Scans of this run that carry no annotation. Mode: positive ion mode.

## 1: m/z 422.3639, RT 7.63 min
71.088  21
83.087  3
85.104  22
87.047  4
89.062  100
90.067  8
107.072  7
117.093  2
133.089  88
134.091  5
134.987  4
151.099  7
152.998  26
161.068  3
162.981  15
177.116  18
179.004  4
180.992  51
183.215  3
195.127  10
199.004  10
237.057  3
239.154  22
240.157  3
251.083  2
252.174  6
274.191  2
387.222  2

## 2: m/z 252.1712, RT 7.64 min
56.968  4
100.992  16
117.043  4
119.003  28
126.047  26
135.053  14
137.013  14
139.055  41
143.006  6
145.021  22
148.059  11
155.021  4
160.063  7
161.014  7
161.069  65
163.031  100
164.036  7
177.047  4
179.032  5
181.042  67
189.048  27
207.058  84
208.058  8
225.069  18
230.157  5
233.075  27
252.170  15

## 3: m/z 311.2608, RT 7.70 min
105.036  34
121.100  3
123.117  3
135.119  3
149.062  100
149.137  3
251.081  2
311.261  22

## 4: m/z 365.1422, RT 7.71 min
89.062  5
105.038  8
107.091  5
215.026  7
263.079  6
365.142  100

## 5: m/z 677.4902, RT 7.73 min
89.061  1
133.088  1
184.079  1
227.130  1
337.111  16
338.115  3
365.142  34
366.144  6
367.149  1
675.400  1
675.474  2
677.491  100

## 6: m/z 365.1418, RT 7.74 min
237.188  4
365.143  100

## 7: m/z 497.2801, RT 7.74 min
85.105  3
89.062  15
109.103  3
121.104  3
133.088  20
135.119  2
177.117  4
283.177  9
284.181  3
285.066  2
293.144  3
345.238  2
367.146  3
367.218  4
395.215  4
423.197  2
441.212  16
441.328  5
442.221  2
443.351  4
459.306  5
479.406  4
494.316  2
494.515  2
494.578  11
495.352  4
495.578  6
497.280  100

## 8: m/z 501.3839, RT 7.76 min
441.325  1
499.382  10
501.384  100

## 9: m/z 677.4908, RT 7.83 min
337.054  1
337.110  14
338.113  2
365.056  1
365.141  31
366.145  6
675.429  1
675.466  1
677.491  100

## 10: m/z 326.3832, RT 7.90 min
184.208  3
185.210  1
186.224  22
187.229  2
326.383  100

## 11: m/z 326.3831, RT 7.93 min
184.209  2
186.224  24
187.229  3
326.383  100

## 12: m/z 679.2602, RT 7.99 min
133.089  3
177.117  1
184.077  1
243.103  1
289.258  2
333.282  1
337.109  50
338.112  10
365.141  100
366.145  23
367.146  3
676.473  1
677.489  35

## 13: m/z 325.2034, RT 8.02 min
186.226  85
215.025  28
277.100  17
323.187  16
325.202  100

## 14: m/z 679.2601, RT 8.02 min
133.087  2
307.269  2
333.281  1
337.109  37
338.112  8
339.110  1
365.069  2
365.140  85
366.145  20
367.144  2
677.245  2
677.490  100

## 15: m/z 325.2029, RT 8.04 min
95.086  11
137.004  16
161.068  12
186.223  45
207.057  14
215.024  18
227.107  12
323.189  13
325.203  100

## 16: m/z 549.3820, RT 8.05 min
89.061  1
115.078  1
133.087  1
149.061  1
153.095  1
193.118  1
233.082  2
327.201  1
337.111  11
338.111  1
381.175  1
421.216  1
545.417  1
546.413  12
547.371  10
549.383  100

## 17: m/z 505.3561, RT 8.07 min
101.060  1
109.105  1
137.097  1
186.086  2
337.164  2
338.173  1
502.383  10
503.338  3
503.385  4
505.357  100

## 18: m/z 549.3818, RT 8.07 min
97.068  1
137.099  1
233.080  3
243.127  1
261.054  1
289.054  1
337.108  12
338.113  3
421.226  1
545.406  2
546.333  3
546.413  50
547.367  11
547.413  11
549.383  100

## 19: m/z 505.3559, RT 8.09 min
93.071  1
101.061  3
107.086  2
133.087  1
151.111  1
156.076  1
159.117  1
337.164  2
502.385  38
503.292  1
503.342  4
503.389  12
505.356  100

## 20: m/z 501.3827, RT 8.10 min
121.065  1
133.087  1
261.115  1
315.180  1
386.153  1
441.216  1
442.220  4
443.225  1
498.283  6
498.370  1
499.284  3
499.382  16
501.382  100

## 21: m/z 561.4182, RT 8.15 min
87.046  17
99.082  6
100.082  5
108.087  7
115.077  7
117.092  16
157.125  11
159.136  4
175.137  15
211.025  6
229.037  5
233.178  6
261.114  5
261.142  4
263.175  7
325.203  4
558.378  5
558.419  4
559.256  4
559.387  100

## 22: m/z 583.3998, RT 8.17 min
117.092  2
133.087  2
149.064  1
157.108  2
163.076  1
175.136  2
259.215  1
267.158  3
277.186  1
337.108  3
389.253  3
390.269  1
432.271  1
447.298  1
505.337  3
563.380  2
580.395  4
580.889  2
581.404  3
583.399  100

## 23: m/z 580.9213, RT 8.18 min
117.091  80
157.104  37
157.123  39
175.135  82
233.179  35
235.001  45
265.142  41
267.162  99
331.219  51
337.109  100
338.114  35
389.257  42
437.233  58
447.301  82
563.381  97
577.384  35
577.431  49
578.393  45
579.361  100
579.397  97

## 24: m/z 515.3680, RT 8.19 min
179.037  4
251.052  4
279.163  3
307.110  11
363.177  18
397.276  20
398.274  5
415.287  4
419.242  6
455.321  4
481.337  4
512.355  5
513.320  8
513.362  32
515.370  100

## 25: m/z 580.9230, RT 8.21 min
134.985  2
152.997  7
162.981  8
180.992  41
181.996  2
191.014  3
199.003  9
216.992  6
219.007  6
235.003  32
236.005  2
237.055  9
244.988  18
245.991  2
262.998  100
264.002  8
275.071  3
281.008  5
291.067  3
293.120  5
319.062  14
320.065  2
337.073  2
347.129  2
375.125  4
393.135  5
449.200  7
579.350  2

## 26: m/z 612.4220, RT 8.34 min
89.060  2
117.091  4
133.088  5
141.168  2
151.113  2
169.025  2
175.132  3
177.115  3
180.992  3
195.112  3
215.133  2
233.187  2
260.962  3
267.164  3
315.102  3
317.185  5
323.091  3
331.216  2
337.106  4
365.140  3
459.271  2
599.434  3
608.880  10
609.386  13
609.915  9
610.362  2
610.418  3
612.419  100

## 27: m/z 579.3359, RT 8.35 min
89.060  5
133.090  5
180.992  26
216.991  7
235.002  19
237.053  7
244.988  14
261.111  5
262.118  5
262.998  55
267.159  12
279.064  5
319.061  7
320.068  4
337.111  8
338.111  6
357.268  21
358.268  13
366.147  4
375.127  6
437.233  56
438.235  11
439.237  4
532.848  4
575.847  7
576.348  7
576.398  10
577.390  100

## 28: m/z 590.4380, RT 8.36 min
87.045  21
99.081  15
117.092  68
143.035  42
157.122  15
171.029  20
175.133  40
180.990  20
189.041  25
199.099  19
209.058  53
227.093  20
233.180  25
245.105  24
265.120  17
295.153  15
323.098  16
323.152  30
379.214  57
380.215  15
397.226  82
533.253  44
586.865  44
587.371  75
587.418  100
587.877  28
588.415  55
590.443  16

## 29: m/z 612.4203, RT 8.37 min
98.985  1
117.092  3
125.001  1
169.026  1
175.134  4
179.071  2
180.993  3
209.058  3
265.125  4
269.137  3
283.265  6
284.266  2
313.204  1
315.100  2
317.176  3
331.096  1
389.174  1
389.258  1
417.241  3
459.273  1
553.268  2
608.875  5
609.335  9
609.391  6
609.893  3
610.345  4
610.405  3
612.421  100

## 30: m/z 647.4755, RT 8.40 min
85.103  1
89.061  1
125.002  2
133.089  4
149.062  1
169.026  2
337.108  94
338.111  10
367.115  1
411.146  1
455.168  1
515.365  1
603.425  1
644.405  5
645.404  2
647.477  100

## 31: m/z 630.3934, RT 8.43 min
85.100  3
89.061  4
125.002  5
133.089  3
169.028  3
177.114  6
323.087  5
357.262  3
367.114  5
383.285  5
401.290  4
411.145  5
427.308  5
445.321  7
446.321  3
455.168  5
481.262  3
489.343  5
490.347  3
499.194  6
515.361  4
533.369  6
577.398  5
587.248  4
621.427  4
627.420  9
628.435  7
630.391  100

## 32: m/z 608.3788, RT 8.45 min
89.061  4
117.093  5
125.002  5
133.089  4
169.030  7
267.159  3
323.090  9
367.113  10
383.281  4
401.285  6
411.143  8
427.312  4
445.319  10
455.164  4
471.332  4
489.345  7
490.349  4
499.195  4
533.369  5
543.227  4
559.389  4
577.398  5
587.251  5
595.327  4
603.413  4
605.426  8
606.399  7
608.378  100

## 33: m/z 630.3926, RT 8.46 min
89.062  4
125.002  7
133.088  5
151.017  3
169.029  8
323.091  5
367.118  10
411.139  5
412.144  3
445.315  5
455.172  5
471.329  7
489.346  7
490.349  4
499.190  8
533.372  9
543.218  5
551.299  5
559.382  3
577.403  6
595.328  3
603.414  3
621.428  3
622.423  3
627.356  4
627.430  14
628.422  5
630.391  100

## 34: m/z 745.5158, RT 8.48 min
86.099  2
89.059  3
133.088  5
169.026  2
184.075  62
185.076  4
213.054  2
309.284  3
310.284  3
337.107  2
365.135  2
451.249  2
591.357  2
605.549  2
663.405  2
731.509  7
732.521  2
741.959  3
742.452  3
743.431  3
743.510  5
743.573  2
743.939  2
745.515  100

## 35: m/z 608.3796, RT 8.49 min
115.076  6
125.000  7
133.088  3
169.026  3
177.114  3
267.161  4
309.280  5
323.091  8
367.118  6
411.142  9
445.318  10
455.167  6
471.338  4
481.261  3
489.341  10
490.350  3
499.196  5
515.362  5
525.282  3
533.371  6
543.218  5
559.383  4
577.392  6
587.252  3
603.417  4
605.409  9
606.418  4
608.377  100

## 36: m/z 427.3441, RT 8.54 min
119.088  4
133.102  4
135.114  4
143.091  4
175.148  3
424.492  5
425.288  3
425.481  4
427.343  100

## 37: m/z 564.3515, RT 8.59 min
85.101  4
124.999  7
133.087  9
151.017  5
169.027  5
177.112  4
309.281  11
323.086  10
325.198  4
367.116  13
401.291  10
411.141  14
427.308  7
445.318  14
455.174  5
471.327  4
489.342  12
499.198  11
515.354  7
533.369  12
534.371  4
543.221  6
551.299  7
559.388  4
561.382  22
561.885  7
562.388  6
564.349  100

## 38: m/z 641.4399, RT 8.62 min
87.045  1
117.092  3
125.002  1
133.086  1
157.107  1
157.125  1
169.028  1
175.135  3
186.124  1
233.177  2
255.161  1
313.203  2
325.201  5
326.206  1
337.106  6
338.112  1
371.242  1
389.254  3
447.300  2
505.337  1
563.386  1
564.389  1
621.418  1
638.380  1
638.442  1
639.398  2
639.449  2
641.441  100

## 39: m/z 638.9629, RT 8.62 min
81.034  14
99.080  13
115.076  17
117.092  38
133.089  14
175.134  54
186.128  20
233.179  21
255.157  16
291.218  13
297.277  16
313.203  23
325.165  12
325.203  100
326.203  24
331.215  16
337.105  70
338.110  20
389.256  44
401.296  17
447.298  39
505.342  29
545.370  12
563.387  28
564.384  14
635.434  51
636.433  29
637.405  44

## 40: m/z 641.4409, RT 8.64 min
115.076  1
117.092  3
125.000  1
133.085  1
149.063  1
157.103  2
157.123  2
175.133  3
186.126  2
233.177  1
313.201  1
325.200  7
326.203  1
331.208  1
337.104  7
338.114  1
389.250  2
447.301  2
503.302  1
505.336  2
563.383  1
564.388  1
621.418  1
637.888  1
638.397  2
639.380  1
639.451  2
641.441  100

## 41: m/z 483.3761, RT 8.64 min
97.102  34
105.037  13
125.098  57
135.081  17
153.093  12
171.102  18
189.111  17
190.113  11
480.558  60
481.367  100
481.556  31

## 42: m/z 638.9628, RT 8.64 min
115.077  24
117.092  36
125.000  12
133.087  20
157.104  14
157.125  18
175.134  33
186.124  20
233.174  21
283.178  10
325.202  100
326.205  26
331.213  20
337.108  74
338.116  17
389.253  35
401.295  14
415.306  13
447.292  33
481.255  10
505.336  31
563.384  34
564.387  14
621.427  21
622.425  12
635.430  55
636.435  31
637.412  40

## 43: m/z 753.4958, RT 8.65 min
133.087  2
184.074  2
239.153  1
279.062  1
287.146  1
295.225  1
315.301  1
323.090  6
324.091  1
339.252  2
357.262  3
367.115  5
383.281  2
401.291  8
402.291  2
411.137  1
421.360  1
445.318  7
446.322  2
463.259  1
489.342  2
507.274  2
665.436  1
733.507  1
751.430  1
751.513  2
751.946  1
753.493  100

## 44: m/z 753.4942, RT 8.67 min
133.086  1
184.076  2
279.059  2
295.225  1
323.089  7
324.094  1
339.253  2
357.259  2
358.264  1
367.114  6
383.281  2
393.206  1
401.291  8
402.295  1
411.136  1
419.219  1
421.355  1
437.228  1
445.318  7
446.321  1
463.252  1
481.253  1
489.341  1
507.272  2
751.449  2
751.514  3
751.956  1
753.494  100

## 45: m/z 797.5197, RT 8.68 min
133.087  1
184.075  7
279.064  2
295.230  1
323.089  5
324.091  1
337.104  1
339.252  2
357.264  1
367.114  5
368.119  1
383.283  2
401.288  3
402.292  2
411.142  1
419.220  1
445.316  8
446.319  3
463.247  1
481.260  1
489.343  2
490.342  1
507.268  1
551.300  1
777.543  1
795.523  1
795.556  1
797.520  100

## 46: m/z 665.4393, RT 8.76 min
117.091  1
133.086  2
146.982  2
279.060  6
295.224  3
313.237  6
323.091  4
325.198  2
339.252  2
349.173  1
357.264  18
358.267  3
365.138  5
393.202  2
401.292  9
402.291  2
419.221  3
437.233  5
463.244  1
481.259  2
577.388  2
661.897  2
662.406  1
662.464  2
663.390  3
663.466  5
663.903  2
665.440  100

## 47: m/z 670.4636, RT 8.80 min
115.076  1
117.092  5
157.107  1
175.135  2
186.126  1
233.179  3
291.218  1
325.203  2
331.216  1
358.267  1
365.141  2
366.142  1
389.255  3
402.306  1
447.296  3
448.295  1
505.335  2
563.381  1
564.383  1
603.408  1
621.423  2
667.387  1
667.447  5
667.514  5
667.881  1
668.468  1
668.516  2
670.463  100

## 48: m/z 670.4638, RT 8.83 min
81.033  1
99.080  1
117.093  4
157.105  1
175.134  2
186.128  1
233.176  2
255.157  1
313.201  2
325.205  1
331.211  1
365.142  2
366.142  1
371.248  1
389.254  3
407.209  2
447.297  2
448.302  1
505.342  3
563.386  3
617.309  1
621.421  2
622.430  1
667.448  4
667.524  3
668.449  2
668.526  2
670.465  100

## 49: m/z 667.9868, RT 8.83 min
99.080  3
117.092  9
146.983  4
157.106  4
157.123  3
175.136  13
186.127  4
233.179  5
279.063  5
313.198  3
313.237  9
323.092  4
325.202  4
331.214  4
357.266  17
365.143  6
366.144  3
389.256  9
401.291  7
407.210  4
437.235  6
447.295  10
505.340  7
563.381  6
621.424  4
665.357  4
665.442  100
666.446  41

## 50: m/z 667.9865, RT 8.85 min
117.092  15
157.107  5
175.135  11
186.127  5
233.178  5
278.994  4
279.065  8
295.229  4
313.203  6
313.240  8
323.087  4
325.204  4
331.213  4
357.264  24
358.271  5
365.139  9
371.246  4
389.255  9
393.208  5
401.288  7
407.208  4
437.229  5
447.297  8
505.339  8
563.383  6
621.426  5
665.443  100
666.446  46

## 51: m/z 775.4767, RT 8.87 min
89.062  1
133.088  2
141.162  1
169.027  2
177.092  1
177.112  1
184.076  22
185.077  1
273.244  1
319.118  1
337.104  2
459.328  1
487.174  1
717.326  1
772.476  2
772.578  1
773.387  8
773.543  3
775.478  100

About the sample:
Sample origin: Homo sapiens
Acquired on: maXis
Preparation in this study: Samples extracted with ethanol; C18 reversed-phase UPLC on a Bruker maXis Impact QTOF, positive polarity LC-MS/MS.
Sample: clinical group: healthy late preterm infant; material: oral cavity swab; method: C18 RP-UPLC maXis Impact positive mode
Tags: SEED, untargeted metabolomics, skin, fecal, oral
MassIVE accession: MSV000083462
